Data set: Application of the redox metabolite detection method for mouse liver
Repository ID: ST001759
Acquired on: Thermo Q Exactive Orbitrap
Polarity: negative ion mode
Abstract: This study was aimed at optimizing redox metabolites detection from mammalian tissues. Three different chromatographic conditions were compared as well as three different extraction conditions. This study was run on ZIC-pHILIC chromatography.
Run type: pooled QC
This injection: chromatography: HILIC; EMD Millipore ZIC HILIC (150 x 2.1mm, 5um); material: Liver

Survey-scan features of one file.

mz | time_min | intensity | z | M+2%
170.997 | 5.66 | 1.9e4 | - | -
253.093 | 5.66 | 1.9e4 | - | -
396.971 | 5.69 | 8.1e4 | - | -
220.936 | 5.69 | 3.8e4 | - | -
394.993 | 5.69 | 3.0e4 | - | -
201.113 | 5.69 | 2.7e4 | - | -
144.976 | 5.69 | 2.6e4 | - | -
173.958 | 5.69 | 2.3e4 | - | -
145.087 | 5.69 | 2.0e4 | - | -
336.899 | 5.69 | 1.8e4 | - | -
197.155 | 5.69 | 1.8e4 | - | -
217.083 | 5.71 | 1.0e5 | - | -
156.943 | 5.71 | 4.1e4 | - | -
204.971 | 5.71 | 2.5e4 | - | -
140.036 | 5.71 | 2.3e4 | - | -
149.061 | 5.71 | 2.1e4 | - | -
183.139 | 5.71 | 1.8e4 | - | -
180.990 | 5.71 | 1.8e4 | - | -
196.073 | 5.74 | 1.2e5 | - | -
180.034 | 5.74 | 2.9e4 | - | -
254.698 | 5.76 | 3.1e4 | - | -
96.009 | 5.76 | 2.8e4 | - | -
182.010 | 5.76 | 2.6e4 | - | -
350.976 | 5.79 | 1.4e5 | - | -
275.013 | 5.79 | 1.3e5 | - | -
362.994 | 5.79 | 1.2e5 | - | -
203.542 | 5.79 | 9.2e4 | - | -
275.979 | 5.79 | 8.6e4 | - | -
273.976 | 5.79 | 7.8e4 | - | -
110.991 | 5.79 | 7.4e4 | - | -
456.940 | 5.79 | 7.3e4 | - | -
408.091 | 5.79 | 7.0e4 | - | -
99.009 | 5.79 | 6.7e4 | - | -
303.975 | 5.79 | 6.5e4 | - | -
122.991 | 5.79 | 6.2e4 | - | -
343.967 | 5.79 | 5.8e4 | - | -
522.912 | 5.79 | 3.4e4 | - | -
267.144 | 5.79 | 2.6e4 | - | -
432.921 | 5.79 | 2.0e4 | - | -
341.115 | 5.79 | 2.0e4 | - | -
126.905 | 5.81 | 4.7e4 | - | -
298.943 | 5.81 | 3.2e4 | - | -
435.013 | 5.81 | 2.9e4 | - | -
252.073 | 5.81 | 2.5e4 | - | -
236.105 | 5.81 | 2.4e4 | - | -
290.059 | 5.81 | 2.2e4 | - | -
72.970 | 5.81 | 2.0e4 | - | -
129.039 | 5.84 | 3.2e4 | - | -
100.040 | 5.84 | 2.8e4 | - | -
268.070 | 5.84 | 2.7e4 | - | -
107.934 | 5.84 | 2.6e4 | - | -
150.017 | 5.84 | 2.3e4 | - | -
130.023 | 5.84 | 2.2e4 | - | -
96.977 | 5.87 | 1.1e5 | - | -
198.954 | 5.87 | 8.2e4 | - | -
395.020 | 5.87 | 5.0e4 | - | -
139.051 | 5.87 | 3.3e4 | - | -
234.158 | 5.87 | 3.1e4 | - | -
153.092 | 5.87 | 2.6e4 | - | -
166.023 | 5.87 | 2.2e4 | - | -
140.035 | 5.87 | 2.2e4 | - | -
182.989 | 5.87 | 2.2e4 | - | -
123.056 | 5.87 | 1.8e4 | - | -
345.022 | 5.88 | 2.0e4 | - | -
93.019 | 5.89 | 3.8e4 | - | -
137.024 | 5.89 | 3.3e4 | - | -
111.045 | 5.89 | 2.6e4 | - | -
305.029 | 5.89 | 2.5e4 | - | -
173.540 | 5.89 | 2.3e4 | - | -
320.063 | 5.89 | 1.8e4 | - | -
351.056 | 5.91 | 3.3e4 | - | -
424.579 | 5.91 | 1.8e4 | - | -
329.048 | 5.92 | 8.5e4 | - | -
204.087 | 5.92 | 4.3e4 | - | -
173.082 | 5.92 | 3.7e4 | - | -
337.206 | 5.92 | 3.1e4 | - | -
183.968 | 5.92 | 2.8e4 | - | -
557.137 | 5.92 | 2.5e4 | - | -
164.955 | 5.92 | 2.1e4 | - | -
147.066 | 5.92 | 2.0e4 | - | -
195.051 | 5.92 | 2.0e4 | - | -
80.012 | 5.92 | 1.9e4 | - | -
302.052 | 5.92 | 1.9e4 | - | -
410.994 | 5.92 | 1.8e4 | - | -
130.931 | 5.92 | 1.8e4 | - | -
426.938 | 5.94 | 9.1e4 | 1 | -
260.993 | 5.94 | 5.1e4 | - | -
394.992 | 5.94 | 4.5e4 | - | -
148.044 | 5.94 | 4.1e4 | - | -
275.013 | 5.94 | 3.2e4 | - | -
133.066 | 5.94 | 2.8e4 | - | -
162.093 | 5.94 | 2.0e4 | - | -
77.970 | 5.94 | 1.8e4 | - | -
269.078 | 5.97 | 9.1e4 | - | -
116.080 | 5.97 | 3.4e4 | - | -
310.877 | 5.97 | 2.2e4 | - | -
201.113 | 5.99 | 2.9e4 | - | -
151.077 | 5.99 | 2.7e4 | - | -
187.061 | 5.99 | 2.5e4 | - | -
222.915 | 5.99 | 2.4e4 | - | -
125.097 | 5.99 | 2.2e4 | - | -
138.942 | 5.99 | 2.1e4 | - | -
396.970 | 6.02 | 4.3e4 | - | -
268.236 | 6.02 | 2.1e4 | - | -
179.056 | 6.02 | 1.8e4 | - | -
260.993 | 6.03 | 3.5e4 | - | -
406.135 | 6.03 | 3.5e4 | - | -
137.105 | 6.04 | 6.2e4 | - | -
178.992 | 6.04 | 4.0e4 | - | -
308.981 | 6.04 | 4.0e4 | - | -
157.051 | 6.04 | 2.7e4 | - | -
124.988 | 6.04 | 2.7e4 | - | -
283.068 | 6.04 | 2.6e4 | - | -
180.989 | 6.04 | 2.5e4 | - | -
495.119 | 6.04 | 2.5e4 | - | -
207.012 | 6.04 | 2.3e4 | - | -
265.164 | 6.04 | 2.3e4 | - | -
142.051 | 6.04 | 2.3e4 | - | -
236.096 | 6.04 | 2.0e4 | - | -
394.992 | 6.04 | 2.0e4 | - | -
415.009 | 6.04 | 1.9e4 | - | -
105.989 | 6.04 | 1.8e4 | - | -
291.160 | 6.04 | 1.8e4 | - | -
273.976 | 6.04 | 1.8e4 | - | -
298.943 | 6.06 | 1.9e4 | - | -
162.960 | 6.07 | 4.9e4 | - | -
175.025 | 6.07 | 4.5e4 | - | -
228.993 | 6.07 | 4.4e4 | - | -
232.925 | 6.07 | 4.1e4 | - | -
269.212 | 6.07 | 2.6e4 | - | -
167.038 | 6.07 | 2.4e4 | - | -
231.982 | 6.07 | 2.1e4 | - | -
139.077 | 6.07 | 1.9e4 | - | -
253.145 | 6.07 | 1.9e4 | - | -
226.997 | 6.09 | 1.1e5 | - | -
347.026 | 6.09 | 7.8e4 | - | -
102.020 | 6.09 | 2.6e4 | - | -
125.900 | 6.09 | 2.5e4 | - | -
379.100 | 6.09 | 2.3e4 | - | -
80.012 | 6.09 | 2.1e4 | - | -
165.997 | 6.09 | 2.1e4 | - | -
236.174 | 6.09 | 1.8e4 | - | -
178.072 | 6.12 | 1.2e5 | - | -
127.004 | 6.12 | 5.5e4 | - | -
144.030 | 6.12 | 2.4e4 | - | -
195.051 | 6.12 | 2.1e4 | - | -
174.955 | 6.12 | 2.1e4 | - | -
162.093 | 6.12 | 2.0e4 | - | -
307.265 | 6.12 | 1.9e4 | - | -
235.121 | 6.14 | 7.1e4 | 1 | -
426.938 | 6.14 | 3.5e4 | - | -
126.020 | 6.14 | 2.5e4 | - | -
114.020 | 6.14 | 2.3e4 | - | -
149.061 | 6.14 | 1.9e4 | - | -
308.981 | 6.16 | 2.5e4 | - | -
275.013 | 6.16 | 2.1e4 | - | -
111.009 | 6.17 | 1.5e5 | - | -
148.044 | 6.17 | 1.3e5 | - | -
162.960 | 6.17 | 6.7e4 | - | -
298.943 | 6.17 | 4.3e4 | - | -
225.065 | 6.17 | 4.0e4 | - | -
209.055 | 6.17 | 3.5e4 | - | -
154.058 | 6.17 | 3.0e4 | - | -
141.019 | 6.17 | 2.7e4 | - | -
116.035 | 6.17 | 2.7e4 | - | -
208.986 | 6.17 | 2.6e4 | - | -
170.082 | 6.17 | 2.3e4 | - | -
116.929 | 6.17 | 2.1e4 | - | -
207.139 | 6.17 | 2.0e4 | - | -
127.051 | 6.17 | 2.0e4 | - | -
202.109 | 6.17 | 1.9e4 | - | -
105.989 | 6.17 | 1.8e4 | - | -
236.005 | 6.18 | 1.3e5 | - | -
379.052 | 6.18 | 2.9e4 | - | -
194.991 | 6.19 | 3.4e4 | - | -
149.995 | 6.19 | 2.7e4 | - | -
152.035 | 6.19 | 2.3e4 | - | -
199.134 | 6.19 | 2.3e4 | - | -
262.028 | 6.19 | 2.1e4 | - | -
365.037 | 6.19 | 2.1e4 | - | -
130.095 | 6.19 | 1.9e4 | - | -
94.030 | 6.19 | 1.8e4 | - | -
108.046 | 6.19 | 1.8e4 | - | -
142.999 | 6.22 | 1.2e5 | - | -
188.028 | 6.22 | 6.8e4 | 1 | -
119.035 | 6.22 | 4.5e4 | - | -
154.999 | 6.24 | 1.3e5 | - | -
112.988 | 6.24 | 8.8e4 | - | -
186.017 | 6.24 | 2.7e4 | - | -
159.030 | 6.24 | 2.4e4 | - | -
169.014 | 6.27 | 6.7e4 | - | -
415.010 | 6.27 | 2.2e4 | - | -
116.935 | 6.27 | 2.1e4 | - | -
164.072 | 6.27 | 2.1e4 | - | -
397.227 | 6.27 | 1.8e4 | - | -
416.948 | 6.29 | 9.7e4 | 1 | -
229.987 | 6.29 | 7.8e4 | - | -
426.938 | 6.29 | 6.5e4 | - | -
364.991 | 6.29 | 4.8e4 | - | -
362.993 | 6.29 | 1.8e4 | - | -
